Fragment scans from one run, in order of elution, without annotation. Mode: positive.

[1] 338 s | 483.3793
483.3763/100; 321.2690/9; 481.3639/7; 344.1459/6; 219.2006/5; 318.6763/5; 201.0650/5; 341.2153/5; 390.9033/5; 453.3647/5; 263.1946/4; 341.2963/4; 455.3771/4; 454.3803/4; 165.0891/4; 480.3557/4; 342.3120/3; 366.3301/3; 286.2126/3

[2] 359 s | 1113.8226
782.5652/100; 783.5656/55; 723.4923/41; 146.9816/35; 599.4999/23; 724.4946/16; 784.5690/16; 577.5204/11; 600.5030/9; 164.9921/8; 601.4979/6; 578.5168/6; 184.0730/5; 526.3268/5; 785.5628/5; 725.4908/4

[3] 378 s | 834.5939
184.0739/100; 146.9821/48; 832.5782/29; 651.5290/23; 649.5191/21; 834.5889/19; 164.9941/19; 629.5464/17; 282.2762/16; 650.5228/15; 86.0937/14; 774.5263/12; 773.5061/12; 627.5320/12; 310.2864/11; 650.4890/10; 283.2866/10; 775.5306/9; 185.0773/9; 505.3372/9; 630.5664/8; 773.3826/8; 245.2053/8; 95.0806/8; 782.5300/8; 147.9859/7; 189.1614/7; 305.9818/7; 267.2657/7; 356.1877/7; 776.4834/7; 279.1767/7; 320.0968/7; 649.4239/7; 171.0842/6; 263.2305/6

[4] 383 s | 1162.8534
782.5674/100; 184.0746/75; 783.5659/71; 146.9817/62; 723.4944/44; 599.5023/38; 784.5796/31; 724.4849/24; 786.6097/17; 625.5425/13; 760.5876/13; 808.5809/12; 577.4603/12; 577.5152/10; 104.0986/9; 726.4813/9; 728.5115/9; 761.5856/9; 86.0992/9; 760.5445/9; 198.0854/9; 769.4911/9; 185.0754/8; 614.5740/8; 815.7386/8; 467.2542/8; 810.5690/7; 600.5099/6; 780.5380/6; 785.5951/6; 828.5538/6; 727.5024/6; 782.4211/6; 756.5670/5

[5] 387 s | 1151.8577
184.0742/100; 782.5634/35; 760.5793/28; 783.5676/26; 146.9815/12; 756.5453/10; 723.4933/10; 599.5001/9; 761.5888/8; 185.0767/8; 762.5886/7; 186.0784/6; 784.5699/6; 724.4932/6; 164.9912/5; 724.3466/5; 577.5162/5; 225.1730/5; 578.5230/4; 198.0932/4; 757.5351/4; 500.3098/4

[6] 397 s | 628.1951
355.0705/100; 299.0614/62; 223.0645/52; 285.0098/43; 224.0621/28; 225.0431/28; 359.0303/26; 356.0742/25; 357.0683/24; 303.0220/22; 300.0630/20; 373.0864/18; 281.0502/17; 371.1017/15; 429.0855/13; 301.0627/11; 286.0121/10; 167.0559/10; 304.0228/9; 168.0605/8; 341.0197/8; 227.0142/7; 298.0831/7; 374.0856/7; 187.1080/7; 372.1079/7; 305.0172/6; 226.0391/6; 358.0376/6; 342.0139/6; 361.0252/6; 266.9977/6; 282.0669/6; 360.0240/6; 315.2829/5; 154.8996/5

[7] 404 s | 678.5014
184.0733/100; 551.3290/19; 495.2626/16; 607.3911/11; 664.4481/9; 439.2116/6; 86.0901/6; 608.3911/6; 159.9514/6; 663.4517/5; 279.1566/5; 552.3398/5; 317.2209/5; 537.4838/5; 104.1108/5; 183.9987/4; 207.2135/4; 215.1891/4; 294.2818/4; 496.2759/4; 538.5116/4; 139.0770/4; 386.3540/4; 663.3579/4

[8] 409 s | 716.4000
119.0861/100; 184.0741/28; 303.1827/23; 133.0634/20; 120.0893/14; 251.1167/11; 271.1295/10; 221.1041/10; 305.1724/9; 129.0603/8; 237.1025/8; 135.0795/7; 159.0436/7; 187.1102/7; 431.2198/7; 161.1021/6; 253.1284/6; 105.0640/6; 156.0965/6; 269.1276/6; 304.1771/6; 145.0320/6; 109.0321/5; 113.0526/5; 91.0498/5; 110.0596/5; 189.0903/5; 304.2756/5; 86.0993/5; 125.0915/5; 261.1284/5; 286.1842/5; 511.2786/5; 114.9470/5; 171.0138/5; 269.2239/5

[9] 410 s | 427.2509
247.0136/100; 232.9968/62; 229.0011/58; 179.0011/57; 197.0127/44; 165.0916/42; 231.0138/41; 164.9845/37; 213.0100/36; 198.9917/36; 427.2514/33; 249.0143/30; 265.0742/28; 214.9893/26; 233.9967/26; 217.0015/24; 279.0920/24; 248.0153/23; 196.9770/19; 281.0651/19; 315.0705/17; 180.9785/16; 194.9946/16; 149.1300/15; 210.9911/14; 137.0920/14; 249.9862/14; 200.9725/13; 195.9991/13; 263.0630/13; 107.0846/13; 214.9614/13; 109.1001/12; 163.1109/12; 234.9935/11; 121.1014/11

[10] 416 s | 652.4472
218.1542/100; 435.3007/96; 436.3047/25; 219.1572/15; 435.2330/7; 162.0917/4

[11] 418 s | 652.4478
218.1552/100; 435.3008/81; 436.3035/21; 219.1558/12; 318.2753/7; 175.1338/7; 282.2696/7; 437.2959/7; 127.1085/7; 254.2953/7; 264.2600/7; 284.2924/7; 633.6408/7; 264.8495/7; 357.1977/7; 649.4240/7; 93.0680/6; 115.0708/6; 119.0871/6; 243.2137/6; 492.2633/6; 509.4345/6; 175.0926/6; 280.2691/6; 283.3178/6; 635.3778/6; 135.1211/6; 221.1926/6; 338.2978/6; 218.0721/6; 650.6140/6; 289.2188/5; 265.2797/4; 436.2380/4; 636.4091/4

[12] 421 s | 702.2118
355.0702/100; 184.0743/93; 299.0621/70; 359.0273/67; 223.0643/64; 225.0414/41; 285.0100/38; 356.0706/36; 429.0878/32; 371.1027/31; 357.0685/26; 373.0847/24; 281.0503/21; 224.0644/19; 300.0609/15; 700.4836/14; 303.0232/13; 297.0822/13; 360.0296/13; 372.0938/12; 430.0847/12; 341.0179/11; 301.0608/11; 268.9783/10; 343.0088/10; 149.0445/9; 431.0916/9; 304.0163/8; 374.0697/8; 167.0558/8; 227.0337/8; 339.0489/8; 372.0609/8; 447.1255/8; 358.0696/8; 124.9998/8

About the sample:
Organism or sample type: Mus musculus
Mass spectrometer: impact
Material: feces
Genotype: ApoE knockout
Project: ApoE-Knockout Mice Hypoxia Antibiotics
Keywords: Fecal, Mouse, Hypoxia
MassIVE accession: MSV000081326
